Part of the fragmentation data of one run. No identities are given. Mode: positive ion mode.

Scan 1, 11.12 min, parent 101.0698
79.997 9
88.022 12
101.070 100

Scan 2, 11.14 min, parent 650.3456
186.075 36
204.085 31
264.266 71
279.001 43
282.275 24
366.141 52
647.453 34
647.493 52
647.548 22
650.342 100

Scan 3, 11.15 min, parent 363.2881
97.100 8
138.044 8
144.065 10
162.114 6
215.147 6
321.206 8
343.215 7
345.283 9
347.289 7
363.291 100

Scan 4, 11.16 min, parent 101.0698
88.028 10
98.007 18
101.071 100

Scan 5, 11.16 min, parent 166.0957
87.942 16
109.064 11
120.082 36
122.071 15
124.083 29
133.973 8
137.096 46
137.968 9
166.097 100

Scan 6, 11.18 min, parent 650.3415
144.066 36
186.077 42
204.086 49
264.272 38
279.002 22
282.287 20
366.140 29
647.456 29
648.595 40
650.341 100

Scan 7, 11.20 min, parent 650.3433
138.054 36
161.139 24
204.091 29
252.270 25
264.269 82
366.143 92
381.034 26
647.471 39
647.543 30
650.346 100

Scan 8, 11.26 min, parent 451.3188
98.983 22
155.009 45
156.014 7
183.042 100
184.043 5
325.315 9
431.358 6
449.234 5
449.373 15
451.321 33

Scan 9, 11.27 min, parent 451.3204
95.085 7
97.100 6
98.984 27
111.110 8
127.015 24
155.012 35
182.996 7
183.042 100
449.354 15
451.321 33

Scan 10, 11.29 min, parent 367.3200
365.303 19
367.319 100

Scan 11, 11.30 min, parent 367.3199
365.304 14
367.320 100

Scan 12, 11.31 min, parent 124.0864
90.991 5
124.087 100

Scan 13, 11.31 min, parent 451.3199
75.042 5
98.983 17
111.116 8
127.015 10
155.008 40
166.095 7
183.043 100
327.324 6
449.359 6
451.321 31

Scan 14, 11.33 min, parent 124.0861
123.055 4
123.091 10
124.038 65
124.088 100

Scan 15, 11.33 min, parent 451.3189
83.084 5
98.983 24
127.014 23
155.009 39
165.092 18
166.095 7
183.042 100
327.329 6
449.370 14
451.315 36

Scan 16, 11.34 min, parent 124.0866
107.058 3
124.086 100

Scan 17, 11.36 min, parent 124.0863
80.048 3
124.088 100

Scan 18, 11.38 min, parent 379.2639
113.102 2
160.109 2
185.902 2
337.302 5
338.303 2
342.293 3
377.267 40
377.330 3
377.756 2
379.264 100

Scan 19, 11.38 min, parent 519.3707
177.129 24
179.105 23
239.130 38
293.140 22
295.186 33
501.391 26
501.417 21
517.355 38
517.389 100
519.372 91

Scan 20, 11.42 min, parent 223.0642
95.079 20
107.085 19
109.103 19
119.049 17
158.968 16
161.132 15
191.004 23
207.034 18
210.016 16
223.062 100

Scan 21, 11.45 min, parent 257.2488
83.082 7
89.058 4
103.073 13
135.117 4
187.170 5
209.190 5
229.217 100
230.223 5
247.230 31
257.249 80

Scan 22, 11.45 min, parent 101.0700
98.010 6
98.111 3
101.069 100

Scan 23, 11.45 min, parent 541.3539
142.026 2
223.179 2
485.287 3
521.409 2
522.416 2
538.319 9
539.302 4
539.373 10
539.426 2
541.352 100

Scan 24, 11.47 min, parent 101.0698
98.005 4
101.070 100

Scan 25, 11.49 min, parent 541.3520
233.080 1
234.086 8
235.095 3
264.272 1
485.292 1
520.392 1
538.316 6
539.324 2
539.371 4
541.351 100

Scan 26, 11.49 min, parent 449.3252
155.011 6
165.092 12
177.092 6
183.038 13
187.036 9
429.377 23
430.381 7
447.282 13
447.385 34
449.324 100

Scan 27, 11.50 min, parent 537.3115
234.086 49
235.094 9
239.145 9
264.272 10
275.128 9
307.266 27
519.369 18
520.370 11
535.385 10
537.312 100

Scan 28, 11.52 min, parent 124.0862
84.040 3
116.954 2
122.020 2
124.086 100

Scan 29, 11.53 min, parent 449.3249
165.090 7
169.088 7
177.094 5
183.043 9
187.037 19
387.368 5
429.372 25
447.287 31
447.382 52
449.324 100

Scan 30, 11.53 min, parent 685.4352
184.070 3
264.271 5
490.464 2
508.472 2
540.524 2
541.520 2
670.522 3
682.514 4
683.472 4
685.436 100

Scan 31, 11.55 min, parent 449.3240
139.075 6
153.089 5
155.011 6
165.093 7
183.041 9
187.037 17
429.373 27
447.291 35
447.383 65
449.325 100

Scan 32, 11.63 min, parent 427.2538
164.986 7
179.001 9
194.996 9
197.013 14
198.013 8
198.990 7
213.006 13
229.002 8
425.375 6
427.252 100

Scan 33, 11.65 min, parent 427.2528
179.001 20
180.980 17
194.997 22
197.013 15
198.992 10
213.007 15
214.987 15
279.089 11
425.382 11
427.254 100

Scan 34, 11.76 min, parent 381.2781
95.046 7
95.083 7
159.096 9
175.146 17
176.149 8
248.207 8
301.211 8
325.226 13
379.286 29
381.276 100

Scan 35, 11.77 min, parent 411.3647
103.049 21
149.132 35
190.167 20
191.178 18
199.148 27
281.236 18
311.276 24
393.356 19
394.354 33
411.365 100

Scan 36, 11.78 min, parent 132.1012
86.095 100
99.511 9
108.518 15
132.101 43

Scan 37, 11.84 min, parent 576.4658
279.229 22
334.244 55
352.247 34
555.433 27
558.460 24
559.458 20
561.492 26
573.449 100
574.457 59
576.468 75

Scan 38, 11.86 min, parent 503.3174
111.025 42
153.091 49
179.106 39
211.080 74
267.139 32
307.173 48
391.190 34
447.265 92
501.393 40
503.325 100

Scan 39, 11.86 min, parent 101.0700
98.006 13
101.069 100

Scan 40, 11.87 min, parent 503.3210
153.090 33
179.109 83
211.079 39
239.108 23
251.113 18
391.188 15
447.260 79
501.318 15
501.385 18
503.321 100

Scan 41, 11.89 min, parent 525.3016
233.061 6
411.159 4
445.370 3
463.382 5
468.234 5
469.237 10
470.241 5
485.356 9
523.401 3
525.303 100

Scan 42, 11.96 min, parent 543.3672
191.105 4
219.101 2
234.087 4
235.090 2
236.157 2
289.145 2
290.182 2
487.312 2
541.389 36
543.367 100

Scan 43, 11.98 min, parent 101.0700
100.012 6
100.073 16
101.071 100
101.113 7

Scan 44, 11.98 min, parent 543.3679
83.061 2
191.103 2
234.088 8
235.093 4
290.185 2
331.261 2
525.466 2
540.416 2
541.382 27
543.366 100

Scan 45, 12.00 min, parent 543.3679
147.119 3
191.103 3
195.121 2
219.107 3
234.086 6
235.089 2
262.155 3
290.189 2
541.386 31
543.366 100

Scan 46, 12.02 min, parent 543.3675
149.135 2
161.134 2
191.108 4
234.089 9
235.091 3
290.179 3
540.389 3
541.389 49
541.468 2
543.369 100

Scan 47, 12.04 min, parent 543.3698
133.096 3
184.075 3
234.087 4
235.094 4
295.283 3
331.260 3
540.409 5
541.386 57
541.458 5
543.371 100

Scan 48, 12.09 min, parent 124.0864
115.963 1
124.086 100

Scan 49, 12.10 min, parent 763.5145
101.070 100
102.074 3
102.129 5
184.073 19
621.486 16
622.508 3
623.511 4
759.528 3
760.563 6
761.534 14

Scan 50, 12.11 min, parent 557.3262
86.098 5
97.099 5
175.071 7
250.063 13
251.079 7
329.244 8
388.285 4
520.524 4
555.405 12
557.326 100

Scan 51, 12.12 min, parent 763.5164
101.069 100
102.070 5
184.075 35
621.480 16
622.491 9
625.494 6
760.580 18
761.530 11
761.580 8
763.520 15

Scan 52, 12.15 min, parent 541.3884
121.101 6
235.168 7
283.286 7
490.499 7
502.485 7
516.471 8
538.352 6
538.401 7
539.372 8
541.387 100

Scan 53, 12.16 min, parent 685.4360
184.074 67
185.076 2
223.064 4
355.070 4
359.033 3
429.085 3
682.557 4
683.494 9
683.551 3
685.436 100

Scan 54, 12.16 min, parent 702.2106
184.074 100
223.066 49
225.043 27
281.053 21
285.012 22
299.063 29
355.071 65
371.103 70
445.122 32
699.507 27

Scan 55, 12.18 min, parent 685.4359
125.002 2
184.073 64
215.179 2
231.135 2
355.065 3
371.097 3
447.107 2
665.475 2
683.490 8
685.436 100

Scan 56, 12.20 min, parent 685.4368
125.002 3
184.074 53
185.079 2
223.061 2
250.253 2
665.464 3
668.553 3
682.511 2
683.485 6
685.436 100

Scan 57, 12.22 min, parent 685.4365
86.096 5
119.085 3
184.074 89
250.255 8
264.272 4
506.497 5
668.553 4
682.511 4
683.522 9
685.437 100

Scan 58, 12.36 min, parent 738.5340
184.074 14
187.148 7
311.256 12
348.250 6
485.333 8
555.547 7
560.489 7
597.487 100
598.492 34
736.476 6

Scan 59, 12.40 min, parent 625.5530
115.085 32
233.227 12
257.211 25
258.219 18
259.217 11
311.297 12
365.328 15
383.325 15
623.464 14
625.556 100

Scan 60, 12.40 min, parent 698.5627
184.073 41
252.269 37
264.272 77
265.275 22
362.283 16
495.467 12
518.509 19
520.510 15
554.547 14
698.554 100

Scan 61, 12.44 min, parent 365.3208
123.117 7
129.069 8
159.117 11
190.100 6
221.194 7
239.184 8
252.196 10
253.200 7
286.280 8
365.322 100

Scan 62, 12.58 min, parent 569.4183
191.106 6
237.153 2
282.276 2
290.190 4
337.275 2
531.448 2
552.518 2
566.443 2
567.446 6
569.418 100

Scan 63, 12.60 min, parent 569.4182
138.062 2
180.080 3
219.101 2
233.121 3
290.186 3
337.274 2
566.412 2
567.406 2
567.461 2
569.418 100

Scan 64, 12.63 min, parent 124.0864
123.057 1
123.093 5
123.961 1
124.039 13
124.086 100
124.163 1

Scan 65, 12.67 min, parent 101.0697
89.002 6
101.069 100

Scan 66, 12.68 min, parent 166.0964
120.078 12
121.086 8
124.062 5
124.087 17
125.044 4
126.074 8
148.063 6
166.097 100

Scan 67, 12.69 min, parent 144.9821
105.046 9
120.937 6
121.967 100
123.964 11
131.961 30
144.983 93

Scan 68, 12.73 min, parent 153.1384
124.087 5
153.141 100

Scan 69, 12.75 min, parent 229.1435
145.957 13
163.965 14
187.098 7
189.108 6
209.951 8
211.149 13
229.143 100

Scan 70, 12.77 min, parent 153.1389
111.089 3
153.138 100

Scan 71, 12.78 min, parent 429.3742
163.113 7
165.093 27
166.088 3
177.093 5
201.127 2
205.123 5
275.201 3
411.366 3
427.306 5
429.376 100

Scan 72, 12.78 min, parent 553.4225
142.940 5
250.251 3
262.255 12
533.472 4
534.497 4
535.502 4
536.516 5
550.633 8
551.622 3
553.425 100

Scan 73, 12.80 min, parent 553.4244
250.250 4
262.254 16
278.246 3
280.258 5
511.295 7
534.485 6
535.493 8
550.631 7
551.411 4
553.422 100

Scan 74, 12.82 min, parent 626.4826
115.085 17
289.180 3
318.215 4
347.253 4
365.315 9
383.326 11
384.328 4
623.461 11
624.456 6
626.486 100

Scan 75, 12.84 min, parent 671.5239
95.084 3
151.113 4
263.163 5
346.247 4
347.256 3
364.264 5
668.496 6
669.437 7
669.499 30
671.524 100

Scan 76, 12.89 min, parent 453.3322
127.012 3
167.180 2
183.039 3
187.037 54
188.041 8
433.371 3
434.348 2
434.405 3
451.437 2
453.335 100

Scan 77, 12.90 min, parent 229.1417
142.988 5
145.041 9
167.080 9
189.115 16
229.143 100

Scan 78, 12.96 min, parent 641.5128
145.062 30
237.222 57
266.248 29
294.246 100
312.255 26
381.272 27
399.288 23
623.497 31
624.525 27
641.515 81

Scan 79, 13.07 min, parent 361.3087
219.039 8
233.023 6
317.021 7
346.358 8
358.438 6
359.295 14
359.345 7
361.310 100

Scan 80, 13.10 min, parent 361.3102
126.026 4
187.148 4
252.035 4
295.064 4
303.154 5
345.333 7
361.309 100

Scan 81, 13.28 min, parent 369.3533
81.069 5
95.084 7
109.101 6
121.101 5
135.116 7
147.116 17
149.134 5
161.133 7
179.184 4
369.354 100

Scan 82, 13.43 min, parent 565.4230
173.094 33
258.159 27
264.271 88
265.269 17
282.276 33
330.251 16
331.260 18
544.505 61
545.503 40
565.421 100

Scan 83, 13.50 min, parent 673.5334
264.164 3
347.257 2
604.525 3
616.545 3
635.521 3
657.523 2
670.419 6
670.507 30
671.519 62
673.536 100

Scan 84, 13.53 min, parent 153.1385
124.086 5
153.139 100

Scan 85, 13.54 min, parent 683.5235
221.006 2
263.161 3
545.460 2
616.487 2
639.526 3
678.222 3
680.500 3
680.535 8
681.542 6
683.522 100

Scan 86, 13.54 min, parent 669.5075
161.124 3
289.166 3
303.152 3
347.261 4
356.233 3
631.529 3
655.526 3
666.481 5
667.510 8
669.508 100

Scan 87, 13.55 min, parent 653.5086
194.129 2
245.154 4
247.132 2
248.170 2
259.162 3
344.227 7
346.252 15
615.531 3
651.497 72
653.512 100

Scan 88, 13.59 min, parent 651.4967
194.128 5
248.172 4
305.253 4
330.251 4
344.231 23
346.249 7
648.493 6
649.481 6
649.529 7
651.494 100

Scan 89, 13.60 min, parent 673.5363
303.197 2
347.256 3
604.521 2
629.373 3
668.340 2
668.561 3
670.505 26
671.419 2
671.523 47
673.537 100

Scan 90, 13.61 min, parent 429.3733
149.099 6
163.110 5
164.080 6
165.092 56
205.122 8
219.134 5
289.215 7
303.238 5
427.306 9
429.375 100

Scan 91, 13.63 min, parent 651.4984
131.086 3
179.104 5
180.112 3
275.166 4
344.236 15
346.251 6
648.565 3
649.476 5
649.545 3
651.499 100

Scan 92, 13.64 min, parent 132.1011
86.094 76
86.916 5
132.101 100

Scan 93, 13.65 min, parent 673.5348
121.043 3
280.993 3
574.408 3
629.370 13
630.370 6
669.503 6
670.507 17
671.451 6
671.526 57
673.540 100

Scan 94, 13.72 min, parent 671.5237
177.003 5
267.142 7
309.082 5
629.376 14
630.383 6
631.470 7
632.484 10
668.517 5
669.506 71
671.523 100

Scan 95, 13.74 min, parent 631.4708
125.096 9
133.105 7
267.133 11
324.210 21
588.498 7
628.497 14
629.357 7
629.429 11
629.515 100
631.476 77

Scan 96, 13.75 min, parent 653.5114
201.153 2
307.267 3
330.250 2
344.229 7
345.239 4
346.247 3
348.262 3
609.420 5
651.497 33
653.513 100

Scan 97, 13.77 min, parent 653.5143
233.154 2
344.232 2
345.239 5
346.243 8
348.275 2
609.424 10
610.444 4
651.420 2
651.497 27
653.513 100

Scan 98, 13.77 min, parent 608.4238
105.069 3
119.084 4
151.153 3
183.196 3
263.161 5
335.295 3
571.502 3
605.451 6
606.463 3
608.422 100

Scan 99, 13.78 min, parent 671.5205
193.156 5
547.445 4
600.093 4
631.469 4
632.469 11
633.490 4
669.429 8
669.506 66
669.602 6
671.522 100

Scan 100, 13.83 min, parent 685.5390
97.074 4
101.071 42
102.119 3
263.166 5
264.268 3
448.309 3
587.437 3
682.527 4
683.519 11
685.541 100

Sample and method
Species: Mus musculus
MS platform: maXis
Antibiotics: none
Extract: ethanol-water (9:1)
Time: 6 months
Treatment: high-fat diet
Genotype: Iga knockout
Strain: C57Bl/6
Health: obese no IgA
Method: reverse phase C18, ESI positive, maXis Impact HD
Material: feces
Data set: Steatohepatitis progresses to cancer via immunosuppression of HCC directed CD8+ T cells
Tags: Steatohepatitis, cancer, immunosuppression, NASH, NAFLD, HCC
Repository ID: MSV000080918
